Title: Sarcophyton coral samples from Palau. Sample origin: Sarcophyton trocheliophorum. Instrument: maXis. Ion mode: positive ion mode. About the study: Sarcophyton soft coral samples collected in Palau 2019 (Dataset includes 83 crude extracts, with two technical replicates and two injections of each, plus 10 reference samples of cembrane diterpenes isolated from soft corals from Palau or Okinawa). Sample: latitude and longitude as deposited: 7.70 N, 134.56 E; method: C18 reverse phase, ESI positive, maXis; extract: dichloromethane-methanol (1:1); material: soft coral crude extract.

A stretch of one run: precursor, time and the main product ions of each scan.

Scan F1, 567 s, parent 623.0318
289.9328 | 43; 331.9449 | 75; 351.9517 | 53; 353.9461 | 44; 393.9641 | 159; 413.9702 | 106; 415.9662 | 86; 455.9824 | 125; 475.9897 | 153; 477.9861 | 281; 540.0043 | 753; 541.0070 | 77; 558.0148 | 243; 623.0319 | 1000

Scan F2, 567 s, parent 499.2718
81.0401 | 70; 97.0375 | 67; 109.0371 | 180; 137.0365 | 133; 153.0337 | 169; 181.0311 | 672; 181.0654 | 65; 182.0355 | 75; 262.2405 | 81; 300.3163 | 77; 485.3269 | 78; 497.2650 | 61; 497.3929 | 1000; 499.2704 | 836

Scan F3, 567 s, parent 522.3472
295.1010 | 46; 407.2335 | 231; 408.2366 | 130; 501.4862 | 24; 519.3644 | 1000; 520.3667 | 525

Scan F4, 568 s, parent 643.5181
262.2401 | 680; 263.2434 | 140; 280.2516 | 276; 281.2535 | 52; 337.1685 | 55; 500.4799 | 1000; 501.4837 | 373; 502.4902 | 98; 518.4903 | 973; 519.4940 | 364; 520.5023 | 104; 640.4441 | 151; 640.9479 | 97; 641.4439 | 86

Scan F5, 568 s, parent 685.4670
175.0921 | 11; 213.1129 | 21; 355.1820 | 11; 369.1960 | 141; 370.1992 | 55; 387.2086 | 32; 429.2194 | 210; 430.2247 | 47; 519.3649 | 29; 520.3633 | 11; 625.4398 | 50; 626.4504 | 24; 683.4963 | 23; 685.4661 | 1000

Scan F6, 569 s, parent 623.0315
269.9247 | 43; 289.9316 | 50; 331.9449 | 87; 351.9507 | 66; 393.9635 | 156; 413.9709 | 116; 415.9665 | 113; 455.9810 | 156; 475.9904 | 176; 477.9849 | 321; 540.0044 | 810; 541.0072 | 87; 558.0151 | 275; 623.0314 | 1000

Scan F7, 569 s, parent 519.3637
95.0576 | 14; 237.1311 | 63; 280.2517 | 24; 295.1046 | 21; 407.2346 | 207; 408.2354 | 34; 409.2465 | 14; 475.3347 | 15; 517.3825 | 690; 519.3630 | 1000

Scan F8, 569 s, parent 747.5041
184.0540 | 101; 311.2507 | 19; 355.1802 | 34; 493.2729 | 89; 494.2785 | 20; 495.2910 | 135; 496.2904 | 45; 687.4817 | 37; 713.4810 | 19; 744.4556 | 17; 744.5451 | 26; 745.4944 | 29; 745.5810 | 19; 747.5052 | 1000

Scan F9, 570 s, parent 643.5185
262.2398 | 711; 263.2429 | 121; 280.2514 | 255; 281.2553 | 69; 334.3025 | 55; 500.4804 | 960; 501.4831 | 395; 502.4892 | 106; 518.4906 | 1000; 519.4938 | 350; 520.5002 | 124; 640.4442 | 124; 640.9457 | 70; 641.4459 | 96

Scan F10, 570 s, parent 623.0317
289.9319 | 59; 331.9438 | 67; 351.9517 | 54; 393.9628 | 175; 413.9695 | 93; 415.9652 | 91; 455.9826 | 133; 457.9802 | 40; 475.9891 | 158; 477.9853 | 276; 540.0045 | 737; 541.0058 | 88; 558.0156 | 247; 623.0324 | 1000

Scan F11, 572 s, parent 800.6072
86.0681 | 10; 104.0805 | 151; 105.0839 | 13; 132.0783 | 68; 178.0877 | 16; 184.0555 | 22; 283.0065 | 12; 340.2180 | 19; 358.2327 | 15; 472.3607 | 10; 490.3576 | 6; 540.4714 | 7; 544.3604 | 8; 800.6066 | 1000

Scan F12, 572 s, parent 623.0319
289.9318 | 42; 331.9441 | 67; 351.9517 | 77; 355.1819 | 56; 393.9631 | 170; 413.9715 | 85; 415.9681 | 111; 455.9829 | 134; 475.9905 | 154; 477.9843 | 342; 540.0043 | 828; 541.0058 | 92; 558.0140 | 237; 623.0311 | 1000

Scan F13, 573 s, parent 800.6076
86.0684 | 8; 104.0802 | 201; 105.0839 | 8; 132.0787 | 82; 178.0881 | 18; 184.0550 | 39; 283.0080 | 10; 340.2182 | 12; 358.2294 | 14; 472.3616 | 10; 540.4736 | 12; 544.3633 | 10; 747.5004 | 15; 800.6076 | 1000

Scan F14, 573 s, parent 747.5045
184.0554 | 13; 239.2227 | 9; 313.2632 | 20; 314.2679 | 7; 475.3243 | 7; 491.2580 | 67; 492.2614 | 15; 493.2696 | 7; 495.2864 | 7; 497.3060 | 151; 498.3098 | 50; 499.3156 | 5; 745.5002 | 6; 747.5046 | 1000

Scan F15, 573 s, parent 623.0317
289.9309 | 44; 331.9458 | 67; 351.9500 | 55; 393.9640 | 155; 413.9708 | 96; 415.9651 | 96; 455.9835 | 148; 457.9802 | 36; 475.9877 | 153; 477.9843 | 302; 540.0039 | 740; 541.0071 | 103; 558.0165 | 262; 623.0317 | 1000

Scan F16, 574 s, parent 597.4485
161.1124 | 33; 189.0759 | 35; 299.1891 | 40; 315.1833 | 32; 337.1649 | 35; 338.1702 | 45; 339.1830 | 140; 340.1872 | 39; 341.2007 | 195; 343.2090 | 71; 345.2304 | 31; 594.4203 | 475; 595.4308 | 586; 597.4478 | 1000

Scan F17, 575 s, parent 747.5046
184.0527 | 16; 185.0247 | 9; 239.2216 | 8; 313.2639 | 27; 314.2683 | 10; 383.3602 | 6; 475.3230 | 11; 491.2577 | 81; 492.2618 | 21; 497.3064 | 200; 498.3085 | 52; 499.3099 | 11; 745.5319 | 7; 747.5048 | 1000

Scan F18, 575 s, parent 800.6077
104.0804 | 188; 105.0835 | 6; 132.0783 | 64; 178.0887 | 11; 184.0548 | 27; 283.0090 | 14; 340.2179 | 35; 358.2289 | 15; 472.3575 | 8; 490.3694 | 6; 540.4743 | 13; 544.3651 | 10; 797.5336 | 7; 800.6063 | 1000

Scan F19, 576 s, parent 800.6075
104.0803 | 188; 105.0839 | 11; 132.0782 | 90; 178.0878 | 17; 184.0540 | 40; 283.0081 | 8; 340.2187 | 31; 358.2324 | 11; 472.3596 | 7; 544.3600 | 8; 784.4921 | 7; 798.5885 | 6; 798.6370 | 6; 800.6072 | 1000

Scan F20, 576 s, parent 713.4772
177.0712 | 34; 184.0546 | 162; 349.1885 | 32; 355.1800 | 1000; 356.1826 | 203; 357.1847 | 36; 713.4802 | 80

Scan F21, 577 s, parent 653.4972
84.9980 | 22; 119.0596 | 20; 175.0919 | 16; 276.2559 | 35; 334.2987 | 17; 341.2057 | 23; 371.2260 | 39; 514.4971 | 58; 532.5070 | 77; 593.4245 | 23; 650.5338 | 44; 651.4707 | 27; 651.5294 | 29; 653.4962 | 1000

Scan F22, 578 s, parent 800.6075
104.0805 | 230; 105.0845 | 20; 132.0784 | 103; 178.0879 | 18; 184.0538 | 38; 283.0091 | 14; 340.2184 | 54; 341.2244 | 9; 358.2292 | 20; 540.4722 | 7; 544.3641 | 9; 784.4917 | 13; 797.6340 | 8; 800.6071 | 1000

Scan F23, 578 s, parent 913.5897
419.2507 | 38; 517.2735 | 213; 518.2751 | 65; 519.2773 | 26; 657.3516 | 36; 659.3658 | 66; 683.5226 | 120; 684.5272 | 132; 685.5286 | 55; 910.5400 | 48; 910.7153 | 74; 911.6315 | 28; 911.7227 | 83; 913.5897 | 1000

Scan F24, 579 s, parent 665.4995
129.9776 | 225; 147.9913 | 931; 175.0935 | 116; 285.2105 | 146; 349.2644 | 174; 540.4724 | 809; 541.4812 | 254; 542.4841 | 211; 558.4845 | 852; 559.4897 | 289; 560.4976 | 199; 662.4718 | 145; 663.4576 | 137; 665.4987 | 1000

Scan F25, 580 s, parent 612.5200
84.9988 | 163; 195.1561 | 87; 239.2236 | 72; 297.1950 | 172; 298.1982 | 93; 341.2001 | 76; 355.1784 | 167; 357.1958 | 92; 609.4363 | 182; 609.5005 | 119; 609.6678 | 53; 610.4296 | 138; 610.5023 | 109; 612.5181 | 1000

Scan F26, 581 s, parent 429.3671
149.0745 | 108; 163.0901 | 183; 165.0706 | 1000; 166.0737 | 99; 175.0920 | 64; 177.0717 | 218; 187.0945 | 42; 191.0886 | 138; 201.1093 | 38; 205.1044 | 132; 206.1086 | 37; 219.1215 | 84; 233.1403 | 44; 429.3663 | 170

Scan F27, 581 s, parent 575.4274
121.0757 | 10; 169.0758 | 10; 237.1285 | 16; 295.1763 | 124; 296.1783 | 29; 319.1758 | 17; 323.1809 | 10; 323.2121 | 12; 515.3729 | 17; 533.3826 | 23; 534.3774 | 10; 572.4366 | 21; 573.3912 | 384; 575.4266 | 1000

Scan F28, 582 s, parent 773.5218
184.0552 | 114; 223.0479 | 36; 285.0007 | 30; 299.0512 | 46; 355.0621 | 95; 356.0628 | 30; 359.0199 | 46; 371.0947 | 40; 429.0817 | 27; 497.3066 | 154; 498.3082 | 29; 517.2757 | 75; 771.5357 | 24; 773.5205 | 1000

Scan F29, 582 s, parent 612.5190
84.9994 | 192; 177.1443 | 127; 188.0249 | 288; 195.1577 | 100; 297.1950 | 207; 353.1646 | 80; 355.1803 | 440; 577.3890 | 106; 609.4223 | 206; 609.5040 | 285; 609.6719 | 85; 610.4313 | 156; 610.5083 | 179; 612.5193 | 1000

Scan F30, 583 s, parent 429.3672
137.0727 | 63; 149.0732 | 110; 163.0900 | 123; 165.0703 | 1000; 166.0734 | 113; 175.0915 | 54; 177.0707 | 190; 189.1075 | 45; 191.0877 | 102; 205.1042 | 153; 219.1222 | 73; 233.1373 | 73; 427.3026 | 63; 429.3667 | 122

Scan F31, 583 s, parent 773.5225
184.0542 | 272; 223.0481 | 50; 284.9986 | 43; 299.0509 | 96; 355.0611 | 171; 359.0206 | 71; 371.0957 | 81; 429.0845 | 54; 497.3067 | 192; 517.2703 | 66; 770.5303 | 50; 771.5479 | 57; 771.6339 | 43; 773.5222 | 1000

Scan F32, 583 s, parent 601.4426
145.0791 | 82; 173.1144 | 143; 289.1667 | 282; 299.1892 | 84; 313.2613 | 74; 325.1996 | 103; 341.2042 | 118; 342.2046 | 76; 343.2159 | 166; 346.1884 | 119; 581.4532 | 100; 598.4484 | 338; 599.4594 | 750; 601.4456 | 1000

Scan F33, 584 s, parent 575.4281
121.0404 | 84; 121.0770 | 69; 145.0807 | 80; 149.1101 | 77; 159.0946 | 80; 161.1105 | 72; 295.1778 | 102; 317.1682 | 82; 325.2011 | 104; 515.3646 | 107; 572.4333 | 200; 573.3980 | 503; 573.4515 | 445; 575.4275 | 1000

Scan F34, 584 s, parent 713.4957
184.0546 | 127; 349.1888 | 73; 355.1802 | 449; 356.1841 | 64; 369.1968 | 231; 370.1978 | 65; 429.2224 | 105; 430.2210 | 43; 653.4738 | 56; 654.4803 | 35; 710.5052 | 26; 711.4769 | 39; 711.5377 | 186; 713.4978 | 1000

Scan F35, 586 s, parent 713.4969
121.0744 | 31; 184.0550 | 159; 346.2676 | 41; 349.1876 | 50; 355.1818 | 125; 356.1836 | 45; 369.1967 | 101; 387.2106 | 32; 428.3671 | 30; 429.2125 | 34; 653.4758 | 69; 654.4818 | 47; 711.5414 | 1000; 713.4984 | 793

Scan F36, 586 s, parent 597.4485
291.1447 | 74; 309.1677 | 81; 324.1883 | 67; 325.2032 | 362; 326.2086 | 120; 339.1839 | 266; 340.1836 | 110; 341.1979 | 264; 342.2008 | 102; 343.2159 | 224; 579.4390 | 90; 594.4217 | 238; 595.4321 | 1000; 597.4470 | 828

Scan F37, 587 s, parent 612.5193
84.9994 | 230; 177.1437 | 67; 297.1933 | 195; 298.1944 | 61; 355.2142 | 61; 357.1952 | 70; 359.2133 | 56; 609.4262 | 282; 609.4952 | 68; 609.6760 | 98; 610.3471 | 56; 610.4410 | 91; 610.4914 | 71; 612.5192 | 1000

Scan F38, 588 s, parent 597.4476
237.0563 | 69; 313.2626 | 101; 323.1852 | 69; 325.2047 | 198; 326.2049 | 66; 339.1846 | 143; 341.2001 | 339; 343.2181 | 178; 551.4383 | 123; 579.4432 | 80; 580.4482 | 93; 594.4228 | 187; 595.4310 | 835; 597.4478 | 1000

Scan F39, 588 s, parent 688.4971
169.9761 | 47; 319.1820 | 57; 323.2837 | 42; 355.1801 | 48; 368.2484 | 146; 369.2537 | 71; 397.2666 | 50; 432.2494 | 1000; 433.2520 | 260; 434.2516 | 73; 685.4399 | 91; 685.4958 | 112; 686.4720 | 75; 686.5326 | 73

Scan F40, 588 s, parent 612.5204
84.9994 | 171; 177.0733 | 84; 177.1431 | 91; 195.1557 | 67; 297.1938 | 219; 298.2007 | 71; 339.1838 | 74; 355.2121 | 88; 357.1932 | 67; 609.4338 | 187; 609.6713 | 57; 610.4420 | 116; 610.5029 | 70; 612.5194 | 1000

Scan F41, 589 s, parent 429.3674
137.0719 | 50; 149.0741 | 137; 151.0532 | 51; 163.0909 | 184; 165.0706 | 1000; 166.0738 | 126; 167.0499 | 128; 175.0922 | 46; 177.0722 | 185; 191.0887 | 203; 205.1050 | 155; 219.1226 | 104; 233.1381 | 67; 429.3696 | 148

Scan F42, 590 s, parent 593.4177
159.0975 | 14; 237.0568 | 17; 301.1613 | 13; 313.2631 | 31; 323.1827 | 16; 337.1689 | 235; 338.1707 | 52; 339.1845 | 28; 339.2824 | 26; 340.1873 | 13; 341.1984 | 53; 591.4175 | 28; 591.4479 | 37; 593.4172 | 1000

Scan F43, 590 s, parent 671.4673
147.9918 | 49; 323.1870 | 29; 353.1993 | 28; 369.2718 | 64; 371.2493 | 29; 388.1966 | 92; 561.5001 | 33; 611.4603 | 39; 655.4990 | 38; 668.5320 | 76; 668.5847 | 103; 669.4840 | 95; 669.5883 | 63; 671.4655 | 1000

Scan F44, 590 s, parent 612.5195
84.9990 | 108; 177.0699 | 89; 177.1429 | 51; 195.1564 | 61; 239.2188 | 49; 297.1927 | 149; 323.1868 | 54; 355.1813 | 75; 355.2159 | 54; 357.1962 | 59; 609.4245 | 201; 609.6678 | 70; 610.4418 | 138; 612.5182 | 1000

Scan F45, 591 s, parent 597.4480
289.1668 | 89; 313.2627 | 41; 325.2058 | 47; 339.1827 | 109; 341.1998 | 297; 342.2020 | 81; 343.1790 | 48; 343.2151 | 96; 411.2408 | 40; 429.3300 | 49; 579.4394 | 66; 594.4203 | 122; 595.4319 | 713; 597.4479 | 1000

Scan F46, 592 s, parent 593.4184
105.0432 | 206; 109.0752 | 229; 147.0900 | 154; 161.1136 | 186; 310.2997 | 280; 325.2081 | 272; 337.1679 | 408; 339.1828 | 613; 341.2015 | 557; 579.4382 | 233; 590.3911 | 171; 590.4338 | 183; 591.4274 | 342; 593.4183 | 1000

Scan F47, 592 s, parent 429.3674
137.0737 | 83; 149.0739 | 154; 159.0975 | 48; 163.0907 | 156; 165.0704 | 1000; 166.0747 | 110; 175.0939 | 51; 177.0714 | 161; 191.0894 | 203; 201.1093 | 47; 205.1048 | 152; 219.1221 | 108; 427.2982 | 55; 429.3682 | 106

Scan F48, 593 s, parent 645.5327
262.2395 | 503; 263.2439 | 148; 264.2559 | 721; 265.2588 | 144; 280.2521 | 448; 500.4803 | 889; 501.4838 | 242; 502.4946 | 1000; 503.4985 | 402; 518.4893 | 636; 519.4951 | 221; 520.5071 | 993; 521.5098 | 350; 643.4850 | 221

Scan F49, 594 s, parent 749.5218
184.0547 | 17; 313.2643 | 35; 325.2023 | 83; 326.2076 | 28; 493.2748 | 61; 497.3047 | 148; 498.3058 | 52; 581.4531 | 73; 582.4583 | 29; 688.5125 | 35; 689.5013 | 18; 746.5921 | 44; 747.5270 | 31; 749.5190 | 1000

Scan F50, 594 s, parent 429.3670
149.0723 | 86; 163.0904 | 142; 165.0702 | 1000; 166.0725 | 126; 175.0916 | 66; 177.0714 | 254; 177.1035 | 51; 191.0879 | 161; 201.1075 | 54; 205.1057 | 192; 219.1206 | 131; 233.1363 | 70; 427.2929 | 88; 429.3671 | 187

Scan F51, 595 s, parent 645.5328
262.2383 | 387; 264.2556 | 909; 280.2518 | 444; 339.1842 | 541; 500.4797 | 724; 501.4835 | 328; 502.4956 | 1000; 503.4992 | 355; 518.4900 | 690; 519.4935 | 305; 520.5051 | 878; 521.5095 | 406; 643.4468 | 178; 643.4919 | 176

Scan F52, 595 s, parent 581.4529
107.0601 | 68; 119.0615 | 74; 157.0798 | 66; 159.0970 | 88; 161.1116 | 59; 171.0972 | 79; 211.1320 | 66; 267.1988 | 149; 284.2257 | 92; 323.1892 | 65; 325.2041 | 1000; 326.2072 | 208; 579.4373 | 218; 581.4518 | 730

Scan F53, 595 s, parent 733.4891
251.0787 | 35; 279.0746 | 164; 297.0859 | 86; 349.1905 | 44; 428.3669 | 55; 429.3700 | 39; 561.3380 | 64; 673.4637 | 155; 674.4750 | 78; 730.5280 | 200; 730.5930 | 69; 731.5244 | 133; 731.6111 | 58; 733.4885 | 1000

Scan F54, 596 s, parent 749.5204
184.0538 | 8; 239.2235 | 9; 313.2632 | 22; 325.2029 | 9; 493.2742 | 71; 494.2766 | 16; 497.3053 | 169; 498.3074 | 37; 499.3167 | 9; 581.4550 | 10; 746.5956 | 20; 747.5340 | 13; 747.5935 | 9; 749.5201 | 1000

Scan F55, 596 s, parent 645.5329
262.2402 | 190; 264.2559 | 312; 280.2526 | 177; 339.1834 | 1000; 340.1885 | 221; 500.4792 | 214; 501.4849 | 93; 502.4952 | 418; 503.5001 | 128; 518.4901 | 241; 519.4949 | 91; 520.5059 | 398; 521.5098 | 141; 643.4343 | 119

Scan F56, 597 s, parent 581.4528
105.0441 | 62; 107.0583 | 48; 145.0776 | 56; 282.2668 | 53; 307.1930 | 68; 323.1871 | 173; 325.2035 | 967; 326.2073 | 273; 327.1830 | 44; 327.2191 | 122; 328.2249 | 43; 578.4281 | 67; 579.4388 | 357; 581.4519 | 1000

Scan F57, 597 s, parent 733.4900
233.0651 | 77; 239.0763 | 125; 279.0747 | 269; 297.0846 | 177; 355.1823 | 85; 428.3682 | 70; 621.3677 | 74; 673.4694 | 151; 674.4652 | 86; 730.5289 | 274; 730.5998 | 141; 731.5310 | 173; 731.5894 | 106; 733.4893 | 1000

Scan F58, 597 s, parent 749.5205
91.0103 | 5; 239.2219 | 8; 313.2624 | 24; 314.2657 | 7; 475.3249 | 9; 493.2734 | 76; 494.2769 | 22; 497.3054 | 178; 498.3085 | 51; 499.3120 | 8; 746.5964 | 6; 749.5204 | 1000

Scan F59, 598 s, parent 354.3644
71.0566 | 18; 105.0431 | 24; 123.0160 | 22; 195.0807 | 19; 230.1213 | 29; 295.1140 | 21; 354.3647 | 1000

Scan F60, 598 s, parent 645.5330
262.2396 | 369; 264.2557 | 684; 280.2502 | 405; 339.1845 | 232; 500.4780 | 635; 501.4825 | 163; 502.4944 | 927; 503.4978 | 366; 518.4905 | 568; 519.4936 | 239; 520.5062 | 1000; 521.5076 | 344; 643.4457 | 169; 643.4708 | 165

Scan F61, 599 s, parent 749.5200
184.0557 | 17; 239.2263 | 14; 313.2628 | 20; 493.2745 | 70; 494.2790 | 28; 497.3062 | 189; 498.3093 | 49; 581.4520 | 15; 689.4980 | 14; 746.5110 | 40; 746.5941 | 24; 747.5100 | 38; 747.5828 | 15; 749.5197 | 1000

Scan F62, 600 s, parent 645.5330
262.2389 | 329; 264.2551 | 678; 280.2523 | 402; 500.4785 | 472; 501.4830 | 233; 502.4947 | 1000; 503.4973 | 404; 518.4918 | 580; 519.4938 | 199; 520.5058 | 864; 521.5109 | 354; 535.3224 | 291; 642.4792 | 464; 643.4852 | 218

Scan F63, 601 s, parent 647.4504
264.2547 | 152; 265.2578 | 29; 280.2510 | 54; 501.4836 | 29; 502.4940 | 190; 503.4963 | 62; 519.4965 | 36; 520.5049 | 191; 521.5112 | 65; 535.3214 | 160; 536.3265 | 56; 537.3345 | 29; 645.4936 | 31; 647.4494 | 1000

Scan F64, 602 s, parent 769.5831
163.0537 | 13; 184.0565 | 21; 251.0756 | 19; 269.0891 | 18; 308.1334 | 13; 327.2184 | 22; 377.2943 | 15; 612.4930 | 23; 613.4958 | 20; 765.8508 | 20; 766.5119 | 25; 766.5882 | 22; 767.5591 | 45; 769.5833 | 1000

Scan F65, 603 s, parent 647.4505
213.0587 | 47; 264.2548 | 137; 265.2564 | 37; 280.2550 | 36; 502.4961 | 173; 503.4989 | 70; 520.5066 | 189; 521.5081 | 63; 535.3239 | 179; 536.3242 | 55; 537.3334 | 58; 644.4668 | 41; 645.4981 | 52; 647.4496 | 1000

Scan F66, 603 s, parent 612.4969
95.0570 | 10; 152.0157 | 8; 251.0765 | 11; 297.1935 | 15; 332.2517 | 12; 339.1803 | 12; 357.1977 | 9; 609.4418 | 31; 609.6751 | 33; 609.7443 | 10; 610.0756 | 13; 610.4263 | 24; 610.5002 | 9; 612.4966 | 1000

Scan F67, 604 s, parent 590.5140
81.0402 | 374; 95.0577 | 249; 109.0744 | 186; 131.0611 | 220; 145.0782 | 336; 159.0965 | 218; 173.1126 | 264; 179.1611 | 194; 257.2126 | 659; 274.2402 | 635; 280.2519 | 1000; 292.2511 | 205; 554.4926 | 346; 587.5496 | 244

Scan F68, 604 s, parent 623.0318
262.2401 | 63; 331.9433 | 80; 351.9501 | 67; 393.9639 | 173; 413.9709 | 113; 415.9668 | 93; 455.9837 | 142; 475.9895 | 165; 477.9846 | 287; 540.0034 | 818; 541.0054 | 85; 558.0145 | 222; 621.4457 | 48; 623.0321 | 1000

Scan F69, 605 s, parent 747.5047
205.0680 | 62; 251.0784 | 282; 252.0836 | 51; 269.0870 | 113; 325.2040 | 145; 575.3602 | 54; 581.4509 | 102; 582.4600 | 51; 635.3789 | 50; 687.4830 | 98; 688.4905 | 61; 744.5419 | 306; 745.5452 | 164; 747.5047 | 1000

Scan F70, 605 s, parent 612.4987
84.9984 | 371; 121.0745 | 334; 282.2659 | 393; 297.1909 | 574; 298.2013 | 342; 343.2148 | 607; 355.2198 | 379; 357.1936 | 432; 359.2183 | 422; 609.4397 | 1000; 609.6730 | 768; 610.0792 | 373; 610.4386 | 530; 610.5053 | 401

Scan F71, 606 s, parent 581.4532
107.0591 | 180; 133.0781 | 56; 145.0794 | 58; 147.0952 | 50; 159.0951 | 77; 173.1126 | 43; 211.1304 | 46; 267.1986 | 76; 325.2041 | 1000; 326.2069 | 237; 327.2156 | 62; 578.4442 | 165; 579.4424 | 103; 581.4528 | 577

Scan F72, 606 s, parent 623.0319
262.2380 | 73; 331.9446 | 69; 351.9520 | 77; 393.9639 | 167; 413.9716 | 107; 415.9657 | 89; 455.9836 | 144; 475.9897 | 180; 477.9854 | 304; 540.0038 | 766; 541.0060 | 103; 558.0145 | 262; 621.4468 | 61; 623.0330 | 1000

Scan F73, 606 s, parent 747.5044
233.0661 | 71; 251.0767 | 210; 252.0835 | 46; 269.0898 | 228; 270.0938 | 44; 325.2045 | 111; 581.4533 | 155; 582.4565 | 54; 684.5185 | 46; 687.4830 | 175; 688.4852 | 72; 744.5413 | 378; 745.5419 | 223; 747.5046 | 1000

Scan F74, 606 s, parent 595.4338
147.0950 | 44; 293.1761 | 35; 325.2044 | 45; 337.1694 | 57; 339.1852 | 86; 340.1884 | 49; 341.2003 | 100; 343.2181 | 85; 531.4409 | 41; 592.4593 | 69; 592.6785 | 133; 593.4517 | 134; 593.6815 | 71; 595.4326 | 1000

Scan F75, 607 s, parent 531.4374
95.0564 | 18; 135.0948 | 15; 158.9432 | 15; 187.0937 | 14; 275.1552 | 18; 291.1487 | 15; 389.2952 | 40; 427.3182 | 15; 512.4069 | 15; 514.3824 | 15; 528.4109 | 58; 529.3423 | 21; 529.4195 | 110; 531.4348 | 1000

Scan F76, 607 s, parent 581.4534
107.0593 | 181; 121.0762 | 39; 133.0778 | 58; 145.0790 | 37; 147.0952 | 42; 159.0961 | 62; 173.1133 | 43; 211.1330 | 38; 267.1970 | 59; 325.2040 | 1000; 326.2073 | 201; 578.4462 | 531; 579.4459 | 196; 581.4526 | 536

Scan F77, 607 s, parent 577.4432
107.0592 | 27; 145.0788 | 8; 147.0949 | 11; 159.0953 | 13; 237.1303 | 15; 267.1977 | 8; 285.2101 | 8; 295.1765 | 90; 296.1812 | 20; 325.2043 | 182; 535.3964 | 21; 575.4117 | 17; 575.4592 | 16; 577.4432 | 1000

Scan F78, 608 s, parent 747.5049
205.0680 | 46; 233.0673 | 90; 251.0772 | 262; 252.0805 | 47; 269.0890 | 231; 308.1380 | 54; 575.3553 | 67; 635.3774 | 56; 684.5190 | 72; 687.4823 | 165; 688.4856 | 58; 744.5411 | 481; 745.5430 | 240; 747.5045 | 1000

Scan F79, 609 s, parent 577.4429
107.0591 | 5; 133.0773 | 6; 237.1320 | 19; 253.1278 | 6; 295.1762 | 123; 296.1792 | 27; 323.1865 | 6; 325.2051 | 35; 535.3959 | 18; 536.4026 | 9; 574.4547 | 5; 575.4126 | 33; 575.4568 | 16; 577.4431 | 1000

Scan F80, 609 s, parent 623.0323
84.9992 | 63; 331.9440 | 97; 393.9644 | 165; 413.9717 | 132; 415.9680 | 111; 455.9835 | 184; 475.9904 | 173; 477.9849 | 296; 540.0040 | 803; 541.0068 | 69; 558.0162 | 266; 620.4673 | 74; 621.4478 | 79; 623.0322 | 1000

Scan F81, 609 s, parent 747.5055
205.0707 | 56; 233.0666 | 49; 251.0778 | 456; 252.0808 | 79; 269.0897 | 133; 308.1379 | 88; 572.3907 | 46; 632.4150 | 73; 635.3785 | 50; 684.5197 | 99; 687.4819 | 94; 744.5405 | 1000; 745.5433 | 647; 747.5058 | 888

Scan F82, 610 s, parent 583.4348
107.0594 | 81; 147.0946 | 43; 161.0751 | 32; 267.1971 | 45; 325.2038 | 664; 326.2077 | 136; 327.1836 | 43; 327.2190 | 203; 329.2329 | 40; 331.2159 | 42; 580.4406 | 273; 580.6436 | 34; 581.4523 | 883; 583.4346 | 1000

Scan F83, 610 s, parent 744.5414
205.0677 | 59; 233.0636 | 53; 251.0775 | 392; 269.0889 | 116; 308.1389 | 79; 572.3943 | 51; 632.4166 | 77; 635.3758 | 56; 684.5179 | 110; 685.5273 | 67; 687.4890 | 55; 741.5357 | 46; 742.5218 | 196; 744.5416 | 1000

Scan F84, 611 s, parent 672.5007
352.2526 | 190; 353.2567 | 60; 416.2533 | 1000; 417.2560 | 288; 418.2549 | 52; 672.5012 | 34

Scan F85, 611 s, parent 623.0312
84.9994 | 76; 331.9428 | 82; 393.9644 | 163; 413.9711 | 104; 415.9662 | 114; 455.9825 | 160; 457.9799 | 71; 475.9883 | 131; 477.9839 | 338; 540.0034 | 832; 541.0049 | 90; 558.0158 | 276; 621.4559 | 75; 623.0320 | 1000

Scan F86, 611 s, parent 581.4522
133.0791 | 28; 159.0961 | 30; 197.1165 | 26; 225.0604 | 68; 267.1971 | 56; 284.2227 | 23; 323.1879 | 73; 325.2043 | 321; 326.2081 | 101; 327.2195 | 99; 328.2247 | 31; 578.4436 | 86; 579.4377 | 1000; 581.4524 | 668

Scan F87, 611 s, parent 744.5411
184.0544 | 65; 205.0684 | 65; 233.0664 | 139; 251.0772 | 754; 252.0816 | 57; 269.0875 | 159; 308.1369 | 54; 632.4205 | 68; 684.5187 | 94; 687.4816 | 137; 741.5292 | 64; 741.5775 | 88; 742.5333 | 179; 744.5426 | 1000

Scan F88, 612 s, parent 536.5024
250.2390 | 82; 256.2489 | 26; 262.2397 | 1000; 263.2430 | 205; 280.2516 | 167; 281.2551 | 42; 518.4908 | 25

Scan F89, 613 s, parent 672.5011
352.2525 | 237; 353.2543 | 64; 416.2531 | 1000; 417.2574 | 292; 418.2521 | 65; 669.5026 | 26; 670.5427 | 28; 672.4985 | 141

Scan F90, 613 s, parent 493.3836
85.0726 | 14; 93.0405 | 14; 145.0822 | 18; 187.0213 | 15; 223.1169 | 21; 269.1229 | 84; 271.1255 | 13; 300.3183 | 13; 381.2530 | 581; 382.2559 | 102; 408.7822 | 19; 491.2939 | 35; 491.3680 | 19; 493.3814 | 1000

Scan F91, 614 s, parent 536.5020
94.0376 | 28; 250.2388 | 81; 256.2503 | 36; 262.2397 | 1000; 263.2435 | 212; 280.2514 | 175; 281.2551 | 42; 518.4901 | 28
